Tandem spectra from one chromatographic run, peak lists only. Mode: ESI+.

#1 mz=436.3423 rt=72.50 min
336.228; 1000
337.232; 984
226.191; 613
418.326; 431
227.195; 301
209.165; 277
417.323; 225
210.149; 190
210.168; 125
211.152; 111
228.160; 51
326.279; 44
182.154; 37
335.246; 33
391.283; 29
392.838; 27
375.836; 24
309.253; 22
318.216; 22

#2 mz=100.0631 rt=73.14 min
72.068; 1000
62.056; 65
84.029; 63
88.081; 62
66.950; 51

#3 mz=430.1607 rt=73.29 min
385.103; 1000
320.919; 414
318.922; 209
413.078; 153
208.953; 104
368.076; 93
277.107; 42
319.925; 40
371.809; 38
182.792; 38
294.094; 37
280.221; 36
243.964; 36
333.230; 33

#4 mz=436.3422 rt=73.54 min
337.232; 1000
336.228; 578
226.191; 420
418.326; 412
227.195; 225
209.165; 193
391.285; 180
210.149; 116
210.168; 106
417.321; 88
211.152; 56
228.160; 42
248.228; 35
324.910; 35
375.836; 34
192.975; 33
374.388; 31
337.971; 31
221.217; 30
266.070; 30
252.889; 29
247.929; 29
242.938; 28
181.135; 27
372.915; 26
168.065; 25
121.070; 25

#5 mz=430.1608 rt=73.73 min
386.087; 1000
320.919; 332
413.077; 176
318.922; 144
208.953; 58
414.080; 21

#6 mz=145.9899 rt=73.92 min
129.102; 1000
117.995; 767
118.019; 261
129.024; 162
136.006; 89
128.119; 78
120.024; 76
117.958; 55
122.991; 39
130.039; 35
113.970; 34
96.913; 32
64.947; 31

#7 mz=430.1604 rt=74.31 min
385.103; 1000
320.919; 813
318.922; 424
342.018; 224
208.953; 194
413.077; 194
368.077; 164
319.927; 121
210.950; 109
341.019; 107
120.023; 105
360.030; 76
136.006; 67
335.914; 56
229.940; 56
105.866; 55
238.786; 54
295.120; 53
279.227; 53
125.164; 52
106.940; 52
163.807; 49
157.805; 46
365.033; 45
361.950; 44
213.111; 44

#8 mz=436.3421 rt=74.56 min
337.232; 1000
336.228; 731
226.192; 448
418.326; 372
391.285; 276
209.165; 253
227.195; 184
210.149; 161
417.322; 132
210.168; 110
211.152; 81
375.837; 66
392.836; 52
324.915; 44
392.900; 43
337.975; 37
233.212; 34
120.024; 33
308.091; 31
309.253; 31
326.281; 30
318.199; 30
245.206; 29
316.204; 29
217.768; 28
261.037; 28
132.008; 27
430.912; 27
230.106; 27
188.134; 27
393.134; 27
259.272; 26
245.146; 26
427.411; 26
191.205; 26
216.084; 24

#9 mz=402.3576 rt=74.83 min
370.242; 1000
384.766; 749
338.215; 189
357.072; 189
120.024; 123
308.952; 53
304.972; 50
331.071; 46
137.940; 45
361.985; 44
249.313; 44
270.901; 42
324.997; 42
212.932; 41
391.473; 41
327.698; 41
187.043; 41
304.796; 41
299.270; 39
309.937; 39
114.007; 32

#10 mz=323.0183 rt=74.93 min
304.024; 1000
305.028; 513
295.024; 212
323.019; 203
251.034; 155
236.082; 87
296.027; 47
306.077; 33
236.105; 31
252.037; 30
151.029; 24
237.089; 22

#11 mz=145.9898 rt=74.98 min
129.102; 1000
117.995; 735
118.019; 197
129.024; 169
120.024; 89
128.118; 77
132.077; 39
117.959; 38
132.972; 35
91.932; 34
73.080; 33
124.841; 32

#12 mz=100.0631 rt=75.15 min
72.068; 1000
64.971; 58
70.980; 55

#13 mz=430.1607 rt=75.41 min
385.103; 1000
320.919; 796
318.923; 448
208.953; 205
413.078; 163
120.024; 119
210.951; 95
368.077; 93
290.849; 56
283.301; 54
348.120; 52
270.285; 51
114.101; 50
287.976; 49
123.947; 49
183.782; 48
264.068; 47
183.999; 46
206.946; 45
144.981; 42
159.158; 41

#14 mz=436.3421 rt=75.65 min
337.232; 1000
336.228; 531
226.191; 387
391.284; 321
418.326; 295
227.195; 265
209.165; 157
210.168; 125
210.149; 123
375.837; 120
417.324; 113
392.901; 100
324.914; 90
337.971; 87
211.152; 67
278.953; 54
241.833; 53
165.127; 49
421.421; 49
403.727; 47
392.382; 46
410.753; 45
202.229; 44
202.957; 44
239.149; 44
122.087; 43
249.086; 42
372.266; 41
223.179; 41

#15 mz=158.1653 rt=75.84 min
140.107; 1000
114.091; 367
113.060; 113
96.961; 63
116.977; 43
106.992; 41
141.138; 33
120.024; 26
112.112; 22
136.005; 20

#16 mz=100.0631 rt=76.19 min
72.068; 1000
87.098; 56
86.004; 53
64.916; 53
87.117; 49

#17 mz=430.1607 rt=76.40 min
385.103; 1000
320.919; 692
318.921; 357
342.019; 194
368.076; 132
413.077; 127
208.953; 119
319.927; 104
210.950; 83
120.024; 66
384.763; 53
419.163; 47
199.870; 46
241.063; 45
217.204; 43
161.868; 43
185.139; 43
337.785; 41
271.819; 38
377.984; 38

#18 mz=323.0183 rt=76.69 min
304.024; 1000
305.028; 458
295.024; 235
251.034; 196
323.018; 157
236.082; 95
236.106; 46
306.076; 46
296.026; 34
151.029; 31
223.040; 21

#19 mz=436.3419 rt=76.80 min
337.232; 1000
391.285; 844
336.228; 698
418.326; 517
226.191; 512
227.195; 271
337.972; 183
417.322; 171
210.149; 168
392.900; 155
209.164; 155
211.153; 104
210.168; 101
324.913; 85
392.841; 79
375.836; 76
293.936; 72
393.899; 61
149.184; 55
128.865; 53
137.829; 49
375.722; 49
165.033; 48
181.128; 46
400.127; 46
309.270; 45
156.016; 45
290.936; 44
170.115; 44
181.987; 43
154.131; 42

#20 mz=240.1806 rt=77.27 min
222.993; 1000
223.977; 525
195.123; 281
144.035; 133
221.961; 79
120.024; 75
222.958; 51
215.948; 47
88.995; 44
107.944; 42
167.154; 40
233.873; 37
148.916; 36
129.844; 36
151.182; 36
228.865; 35
98.012; 35
210.068; 35
216.823; 35
196.953; 34
233.856; 32
140.820; 32
93.019; 31
71.066; 30

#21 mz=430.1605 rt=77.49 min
385.103; 1000
320.919; 975
318.922; 447
342.017; 296
208.953; 204
413.077; 104
368.076; 92
360.028; 92
210.950; 87
319.925; 59
341.015; 56
360.865; 50
290.806; 49
260.205; 49
192.805; 47
415.349; 47
241.014; 45
240.964; 44
117.046; 42

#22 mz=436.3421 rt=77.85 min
391.284; 1000
337.232; 925
336.228; 626
418.326; 439
226.191; 376
227.195; 282
209.165; 275
337.974; 192
375.837; 146
210.149; 130
417.321; 118
322.916; 115
392.900; 112
210.169; 101
324.913; 100
353.128; 78
206.042; 60
391.203; 59
333.105; 56
160.175; 55
311.118; 54
309.385; 53
143.859; 50
178.989; 48
282.731; 47
227.907; 44
311.154; 43
227.912; 43

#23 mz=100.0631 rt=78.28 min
72.068; 1000
68.989; 43
83.119; 38
60.981; 37
86.021; 35
63.974; 34

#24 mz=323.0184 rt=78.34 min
304.024; 1000
295.024; 318
305.028; 293
323.019; 251
251.034; 226
236.082; 65
236.106; 41
296.027; 30
223.039; 25
151.029; 25
252.037; 20

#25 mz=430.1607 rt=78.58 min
385.103; 1000
320.919; 540
318.922; 224
342.018; 199
368.077; 191
208.953; 168
413.078; 112
360.029; 92
319.927; 69
120.024; 64
210.950; 59
117.995; 50
245.939; 50
113.007; 45
251.868; 44
159.886; 44
321.752; 43
239.242; 41
303.282; 40
314.316; 40
384.038; 40
313.987; 40
261.256; 37
173.904; 36
108.042; 36
279.350; 33

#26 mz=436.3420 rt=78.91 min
391.284; 1000
337.232; 828
336.228; 499
226.191; 328
337.973; 227
418.327; 208
227.195; 207
324.913; 176
392.901; 158
209.165; 140
322.916; 136
375.837; 108
210.149; 83
210.168; 82
417.324; 82
211.153; 64
120.024; 63
231.249; 54
410.914; 51
184.171; 46
152.856; 46
160.082; 45
141.812; 44
149.041; 39
278.221; 38

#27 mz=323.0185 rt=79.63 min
304.024; 1000
305.027; 503
295.024; 304
323.019; 252
251.034; 215
236.082; 50
296.027; 45
236.106; 30
252.038; 26
151.029; 26
223.039; 23
120.024; 21

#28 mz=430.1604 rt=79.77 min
320.919; 1000
385.103; 888
318.923; 410
342.018; 337
208.954; 166
413.076; 146
319.925; 144
360.030; 127
368.076; 112
120.024; 91
210.950; 83
341.018; 78
371.029; 55
339.340; 51
236.076; 49
371.224; 49
148.114; 47
317.014; 46
413.291; 46
128.015; 44
327.827; 44
258.316; 44
127.133; 42
252.130; 40

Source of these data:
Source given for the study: environmental samples
Acquired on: LTQ Orbitrap Velos Pro
Sample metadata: microcosm type: biotic; treatment: DBNPA biocide; time: day 14; material: stream water; setting: East Elk stream; health: hydraulic fracturing unimpacted
Project: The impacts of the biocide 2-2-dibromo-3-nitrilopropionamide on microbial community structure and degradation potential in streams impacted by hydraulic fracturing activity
